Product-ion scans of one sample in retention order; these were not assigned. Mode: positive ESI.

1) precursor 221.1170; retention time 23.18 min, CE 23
85.1045: 10
86.0931: 7
90.9767: 34
98.1303: 9
221.1172: 100

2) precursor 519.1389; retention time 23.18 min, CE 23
95.8589: 50
99.0348: 63
202.0890: 100
299.0612: 72
300.1657: 56
419.1968: 55
484.9628: 54

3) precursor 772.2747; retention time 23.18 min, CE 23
98.0737: 62
100.8635: 66
102.9418: 57
103.9379: 62
107.9668: 77
202.0891: 100
248.8618: 59
260.8283: 58
546.5503: 60
554.3271: 59

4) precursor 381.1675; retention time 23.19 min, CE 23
63.1431: 7
165.7331: 6
348.2401: 7
378.4940: 6
381.1670: 100

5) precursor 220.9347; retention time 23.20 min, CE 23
73.8807: 14
90.9765: 100
202.0891: 27

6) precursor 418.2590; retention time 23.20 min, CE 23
52.9087: 84
127.0409: 92
135.0152: 89
197.0132: 100
350.8923: 94
362.7560: 91

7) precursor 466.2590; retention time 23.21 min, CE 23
78.0884: 44
86.0949: 43
94.9348: 44
202.0889: 100
283.8783: 54
369.0626: 49
435.4500: 47

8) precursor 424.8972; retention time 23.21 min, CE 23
139.0714: 89
143.9603: 77
167.0771: 81
202.0662: 100
205.0548: 83
253.0019: 95

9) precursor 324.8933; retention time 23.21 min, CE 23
155.9754: 55
173.1066: 46
185.9580: 49
194.1656: 47
198.8437: 46
202.0656: 100
212.0618: 53

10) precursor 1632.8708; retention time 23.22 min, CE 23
212.7482: 78
246.0457: 73
326.4462: 73
377.7297: 84
601.2358: 75
745.2496: 76
912.5861: 77
1382.4358: 86
1499.6458: 100

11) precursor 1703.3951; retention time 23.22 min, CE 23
160.4819: 60
168.4413: 58
202.0658: 94
202.0889: 100
214.6885: 58
218.4356: 60
233.4204: 65
264.2604: 63
318.5381: 67
536.6231: 70

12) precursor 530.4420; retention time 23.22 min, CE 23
95.9861: 65
108.1117: 51
179.1547: 54
202.0656: 100
202.0892: 94
259.1535: 64
450.3571: 58

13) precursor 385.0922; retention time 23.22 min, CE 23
61.0657: 15
113.0534: 14
216.9741: 13
385.0916: 100

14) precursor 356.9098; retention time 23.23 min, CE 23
131.1143: 58
202.0656: 100
230.2735: 58
287.0065: 55
291.1745: 60

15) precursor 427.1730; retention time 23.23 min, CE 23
65.8941: 17
262.8998: 19
315.3646: 18
385.2024: 18
427.1736: 100

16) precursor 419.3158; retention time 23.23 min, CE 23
54.0569: 59
175.2175: 50
190.7843: 47
202.0656: 100
234.0832: 50
242.9296: 52
272.9422: 63
328.6624: 47
397.4097: 51

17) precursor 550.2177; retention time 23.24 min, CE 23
85.8737: 98
214.0792: 100
238.8360: 89
257.9287: 87
262.8326: 87

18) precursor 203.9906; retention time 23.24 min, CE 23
55.0009: 20
100.9006: 18
191.9161: 17
202.0656: 28
203.9908: 100

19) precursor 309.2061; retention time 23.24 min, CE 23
59.1917: 92
76.4606: 93
77.8446: 91
164.4366: 93
294.4537: 100

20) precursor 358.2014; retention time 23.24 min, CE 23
52.9251: 83
88.1197: 93
199.9318: 100
241.8354: 81
250.1577: 90
289.9979: 87

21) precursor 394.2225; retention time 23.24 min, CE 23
168.9197: 77
183.0334: 69
253.2644: 100
288.2589: 81

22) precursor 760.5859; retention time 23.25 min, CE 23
184.0734: 100
281.0517: 19
299.0617: 53
301.0607: 23
417.0363: 17
429.0894: 20
430.0894: 18
431.0878: 23
505.1070: 28
760.5878: 30

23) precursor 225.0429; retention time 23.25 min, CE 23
107.9922: 25
185.1692: 31
225.0428: 100

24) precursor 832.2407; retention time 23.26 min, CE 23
107.9670: 11
221.0848: 11
239.0957: 14
281.0517: 21
299.0627: 32
355.0708: 100
415.0380: 13
429.0901: 12
578.0856: 9
701.7112: 10

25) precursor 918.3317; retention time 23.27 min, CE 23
431.7379: 87
476.5347: 87
545.7494: 100
793.2560: 97
803.9254: 96

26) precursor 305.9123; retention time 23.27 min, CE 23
52.9564: 100
77.0648: 95
90.9471: 97
140.0623: 92
278.0521: 99

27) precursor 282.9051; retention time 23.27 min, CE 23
75.1019: 100
131.1518: 83
163.8282: 85
186.0869: 95

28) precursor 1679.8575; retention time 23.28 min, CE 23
202.0890: 100
229.4989: 75
391.6750: 67
446.7735: 70
1286.7069: 78

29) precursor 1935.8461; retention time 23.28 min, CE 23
202.0890: 100
229.9695: 64
257.9905: 54
291.0772: 61
310.1599: 52
344.6796: 53
357.8155: 51
526.7033: 56
574.0655: 62
1241.1812: 56

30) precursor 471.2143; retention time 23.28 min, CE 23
158.9606: 30
216.9218: 35
243.7886: 34
304.2722: 33
308.1711: 34
359.1224: 35
420.0928: 31
471.2136: 100

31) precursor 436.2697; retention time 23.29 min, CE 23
85.9192: 53
132.8247: 50
202.0892: 100
243.9299: 53
373.3430: 55
426.8725: 55

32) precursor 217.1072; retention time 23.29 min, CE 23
50.0676: 21
78.9456: 19
83.0216: 21
120.0856: 21
173.0799: 25
217.1062: 100

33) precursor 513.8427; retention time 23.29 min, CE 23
71.7236: 97
94.4701: 94
105.3705: 96
164.3989: 100
175.3440: 90
345.4062: 88

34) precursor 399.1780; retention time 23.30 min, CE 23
132.8222: 2
175.0062: 2
278.9440: 2
367.3314: 2
395.4200: 2
399.1776: 100

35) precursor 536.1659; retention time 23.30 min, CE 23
96.9278: 26
133.9219: 25
143.0692: 25
281.0513: 36
299.0622: 100
415.0374: 35
446.0550: 29
489.1785: 25
503.1063: 33
507.0342: 24

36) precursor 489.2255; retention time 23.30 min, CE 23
67.9141: 8
90.8654: 9
100.1019: 8
171.8322: 7
202.0657: 13
235.8873: 8
296.0583: 9
348.7654: 9
383.8450: 7
489.2246: 100

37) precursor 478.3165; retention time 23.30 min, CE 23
53.7698: 75
65.7022: 91
82.5929: 79
82.9146: 100
102.3872: 77
123.2863: 82
183.1626: 81
188.3977: 90
213.6133: 93

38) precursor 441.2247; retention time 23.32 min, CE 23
53.0145: 5
116.0679: 4
144.8689: 4
144.9461: 4
190.1012: 5
202.0891: 9
392.7645: 5
441.2245: 100

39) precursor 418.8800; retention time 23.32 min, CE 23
58.8683: 86
70.1840: 89
100.4462: 96
104.7076: 79
113.6549: 75
125.3427: 100
139.3165: 88
239.5130: 83
296.3712: 77
314.0732: 78

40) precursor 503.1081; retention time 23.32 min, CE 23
58.8917: 25
92.0997: 27
114.8369: 27
149.0449: 37
202.0658: 40
281.0510: 39
299.0617: 100
400.0735: 26
415.0364: 75
470.4548: 24

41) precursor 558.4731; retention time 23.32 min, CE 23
61.6463: 84
63.3681: 86
69.1532: 86
77.8425: 89
79.8534: 100
81.6239: 84
86.0504: 84

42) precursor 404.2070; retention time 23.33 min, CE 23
108.0879: 56
202.0656: 100
307.0958: 52
313.0817: 55

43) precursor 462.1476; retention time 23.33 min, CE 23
78.9431: 100
144.1803: 95
285.8888: 93
352.0982: 96

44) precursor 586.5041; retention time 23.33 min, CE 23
62.0895: 96
118.9023: 87
130.0576: 94
288.2487: 95
428.4908: 92
543.9091: 100
583.0231: 89

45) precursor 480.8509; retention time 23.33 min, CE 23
116.1213: 85
124.0976: 96
142.0821: 87
278.0601: 94
342.2696: 98
474.3558: 100

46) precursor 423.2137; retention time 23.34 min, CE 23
57.9712: 10
107.1229: 10
178.1018: 10
423.2142: 100

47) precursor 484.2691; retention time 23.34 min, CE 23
65.8866: 31
88.0393: 31
122.1406: 30
220.7595: 29
484.2735: 100

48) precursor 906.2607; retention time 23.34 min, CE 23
95.1834: 93
151.7621: 93
160.1620: 83
280.5125: 82
354.4145: 100

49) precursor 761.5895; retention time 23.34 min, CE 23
80.9478: 75
184.0735: 51
299.0623: 85
300.0641: 100
301.0591: 70
302.0602: 56
417.0354: 52
431.0869: 47
432.0842: 46
505.1049: 50

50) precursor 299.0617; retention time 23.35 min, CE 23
86.0586: 89
87.9107: 74
117.1199: 74
225.1276: 100

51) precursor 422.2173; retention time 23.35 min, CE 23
136.8547: 50
180.9584: 49
199.8027: 48
202.0657: 100

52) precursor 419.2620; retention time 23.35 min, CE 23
58.0279: 85
89.8727: 84
215.9234: 88
246.8000: 96
253.2177: 100

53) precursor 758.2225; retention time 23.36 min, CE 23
149.0452: 11
221.0851: 18
239.0955: 18
281.0513: 29
299.0616: 100
355.0701: 42
359.0286: 33
415.0364: 44
429.0888: 61
503.1071: 55

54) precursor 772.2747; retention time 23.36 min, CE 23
107.9671: 100
117.9371: 61
119.9108: 66
136.1147: 64
202.0889: 94
423.1462: 60
427.6537: 59
528.5163: 54
662.2027: 68
687.4534: 61

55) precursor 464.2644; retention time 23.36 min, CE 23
53.7171: 90
71.5142: 88
74.5272: 84
75.2215: 76
75.9070: 77
102.1567: 82
139.7443: 84
144.3253: 100
372.8689: 100

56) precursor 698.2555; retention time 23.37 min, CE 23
80.9478: 41
122.0022: 31
130.8438: 33
164.1374: 34
178.0499: 32
221.0842: 74
233.1816: 32
239.0952: 72
295.1031: 100
369.1219: 76

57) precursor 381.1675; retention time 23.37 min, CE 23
61.9013: 5
70.8731: 5
76.7012: 5
122.5376: 6
153.1077: 5
381.1672: 100

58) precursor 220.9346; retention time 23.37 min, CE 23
53.7902: 17
56.7133: 14
66.1279: 12
90.9767: 100
100.4177: 13
104.8819: 13
107.3706: 15
112.2177: 13
129.6184: 14
166.4128: 15

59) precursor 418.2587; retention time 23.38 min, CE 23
53.9554: 93
66.0510: 95
88.9783: 98
101.9162: 100
132.9917: 95
259.7072: 99
290.7620: 90
312.8523: 89
360.0382: 87
403.0514: 95

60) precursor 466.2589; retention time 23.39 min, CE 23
50.8950: 75
67.9856: 67
68.9045: 62
146.1526: 73
200.1852: 69
202.0659: 100
231.0539: 76
329.7734: 85
408.0682: 73
445.9402: 68

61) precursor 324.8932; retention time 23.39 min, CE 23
136.8430: 45
202.0891: 100
212.1540: 61
241.2087: 48
256.9050: 55
277.9640: 57

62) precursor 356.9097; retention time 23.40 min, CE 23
98.1134: 52
139.9908: 55
202.0891: 100
292.3387: 52
336.0677: 58

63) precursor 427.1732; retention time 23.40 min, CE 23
96.9768: 19
123.1309: 18
161.0332: 17
202.9458: 17
330.9331: 20
401.3814: 16
427.1725: 100

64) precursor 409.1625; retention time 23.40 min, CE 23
72.9531: 24
79.0202: 20
83.9025: 24
133.8654: 26
197.8523: 22
219.8761: 24
243.8291: 29
271.7185: 21
318.7939: 27
409.1615: 100

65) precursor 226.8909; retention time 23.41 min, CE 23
86.2986: 98
96.8062: 99
103.2007: 95
106.9183: 93
120.7249: 82
124.7378: 85
134.2043: 82
136.0341: 98
136.8061: 91
180.9596: 100

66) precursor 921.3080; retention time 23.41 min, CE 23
107.9670: 77
125.0101: 61
202.0891: 100
294.2001: 77
439.9377: 66
539.0663: 62
792.1002: 62

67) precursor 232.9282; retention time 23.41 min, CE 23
54.0201: 81
78.0797: 86
130.9026: 67
147.8920: 70
168.0199: 66
214.9177: 100
232.9282: 75

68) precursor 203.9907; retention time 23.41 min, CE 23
61.9124: 17
103.9338: 18
203.9912: 100

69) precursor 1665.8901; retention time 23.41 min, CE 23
151.6667: 92
157.4908: 82
248.8766: 78
380.3918: 71
415.1825: 73
482.3954: 100
604.3742: 75
605.1732: 89
622.5273: 88

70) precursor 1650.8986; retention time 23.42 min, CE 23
186.4335: 91
246.5031: 93
255.2572: 97
273.3633: 100
328.0443: 95
351.3979: 97
634.0601: 96
793.9895: 100
1191.1379: 100
1390.4316: 92

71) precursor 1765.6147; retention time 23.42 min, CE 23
201.0715: 57
202.0890: 100
405.1013: 62
716.1927: 50
894.6573: 56
1014.0401: 51
1088.8666: 67
1239.9053: 73
1458.3860: 58
1720.2642: 66

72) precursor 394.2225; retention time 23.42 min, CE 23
50.2041: 91
56.8695: 100
120.0709: 80
248.5671: 82
274.0872: 85

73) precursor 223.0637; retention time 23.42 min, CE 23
82.0440: 12
125.1453: 11
223.0633: 100

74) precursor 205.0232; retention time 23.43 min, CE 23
91.1128: 14
96.0854: 16
202.0890: 30
205.0232: 100

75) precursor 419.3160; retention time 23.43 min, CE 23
64.0061: 86
275.1396: 74
282.9045: 94
350.8935: 100

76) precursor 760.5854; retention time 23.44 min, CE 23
281.0521: 38
299.0618: 100
300.0626: 51
301.0602: 49
355.0696: 32
429.0892: 56
430.0892: 27
431.0873: 52
504.1090: 35
505.1045: 46

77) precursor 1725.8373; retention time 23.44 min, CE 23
206.2130: 84
228.9938: 100
345.0299: 93
398.5243: 89
581.5814: 86
730.0278: 95

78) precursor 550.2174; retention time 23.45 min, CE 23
78.0254: 90
101.0383: 100
163.9327: 85
433.2097: 96

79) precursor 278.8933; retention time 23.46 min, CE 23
57.0884: 100
71.9725: 73
239.0599: 75

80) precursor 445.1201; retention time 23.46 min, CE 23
71.0025: 83
98.0411: 76
214.9390: 94
234.0890: 100
359.0301: 86

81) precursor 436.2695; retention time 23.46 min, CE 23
178.1129: 75
183.7777: 87
226.9509: 100
313.9513: 79
385.1537: 82

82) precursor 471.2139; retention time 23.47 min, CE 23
202.0655: 38
343.8125: 21
363.3176: 27
406.4598: 21
436.7882: 26
471.2138: 100

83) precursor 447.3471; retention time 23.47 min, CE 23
56.9439: 100
77.9251: 82
158.9808: 87
368.3432: 83
429.1459: 84

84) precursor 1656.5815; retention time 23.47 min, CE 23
157.9798: 48
162.8909: 49
175.4431: 53
202.0890: 100
263.3419: 50
332.3333: 59
445.0805: 54
501.8107: 57

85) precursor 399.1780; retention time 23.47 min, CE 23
58.0309: 2
133.9322: 2
212.9710: 2
242.7339: 2
277.3323: 2
313.8713: 2
354.4348: 2
399.1778: 100

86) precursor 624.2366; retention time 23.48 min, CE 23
75.0631: 76
89.8748: 73
220.0731: 79
284.0273: 100
369.1214: 100
565.7387: 84

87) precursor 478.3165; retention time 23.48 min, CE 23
102.0592: 100
111.9776: 88
117.0372: 98
274.7452: 91

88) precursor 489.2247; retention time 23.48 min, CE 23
64.9527: 8
66.8909: 9
115.0839: 8
130.9482: 8
269.9279: 8
413.9373: 9
489.2254: 100

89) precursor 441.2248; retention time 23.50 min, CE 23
94.9874: 4
106.1261: 4
143.9049: 4
153.0488: 4
362.8801: 4
441.2243: 100

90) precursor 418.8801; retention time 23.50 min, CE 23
50.9950: 51
151.0151: 50
202.0891: 100
239.0069: 51
253.7739: 60
350.8929: 79
388.1020: 46

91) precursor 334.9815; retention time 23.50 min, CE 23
102.0415: 67
179.9135: 69
205.0236: 100
289.0760: 65

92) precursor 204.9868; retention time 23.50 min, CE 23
84.9597: 13
88.9782: 22
184.1203: 12
202.0892: 26
204.9873: 100

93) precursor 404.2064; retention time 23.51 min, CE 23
94.0281: 80
323.6864: 84
345.7249: 78
354.9458: 85
379.8345: 85
384.4041: 100

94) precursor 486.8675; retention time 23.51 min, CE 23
82.9514: 48
202.0891: 100
237.1435: 50
379.7153: 59
440.0571: 59
449.9199: 58

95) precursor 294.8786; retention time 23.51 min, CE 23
98.0795: 47
155.8050: 54
164.9206: 100
225.0441: 43
232.0356: 47
256.9562: 52
263.2903: 61

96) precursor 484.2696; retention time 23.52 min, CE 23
71.0763: 52
105.0350: 57
109.1391: 53
118.0636: 53
205.8424: 63
238.2654: 57
265.9811: 53
302.9575: 51
356.2963: 54
484.2742: 100

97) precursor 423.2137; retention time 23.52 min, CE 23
114.0069: 9
130.8456: 8
189.0142: 7
202.0657: 17
229.9281: 9
305.8482: 8
333.3273: 7
423.2140: 100

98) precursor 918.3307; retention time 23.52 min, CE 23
173.0677: 59
202.0890: 100
211.1871: 62
267.0103: 58
316.0291: 58
508.4826: 53
908.5943: 63

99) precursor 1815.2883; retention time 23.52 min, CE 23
157.0831: 73
202.0890: 100
202.2204: 65
207.2989: 67
219.4145: 66
223.2368: 71
242.2468: 67
458.7520: 63
534.5286: 66
1505.9181: 68

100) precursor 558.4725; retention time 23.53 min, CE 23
90.0563: 79
124.8760: 84
280.0018: 97
381.0317: 100
436.1151: 83

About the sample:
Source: Homo sapiens
MS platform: Thermo Orbitrap Exploris 240
Preparation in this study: Cells washed with PBS, scraped in cold 50% methanol, lipids extracted twice with chloroform, dried, resuspended in methanol:chloroform:isopropanol 1:1:1; reverse-phase C18 UHPLC, Orbitrap Exploris 240, positive mode, full scan with dd-MS2.
Sample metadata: treatment: mock infection; strain: HFF-hTERT fibroblasts; time: 24 hours post infection; material: cultured fibroblast cells; chromatography: Reversed phase; Phenomenex Kinetex C18 (100 x 2.1mm,2.6um)
Project: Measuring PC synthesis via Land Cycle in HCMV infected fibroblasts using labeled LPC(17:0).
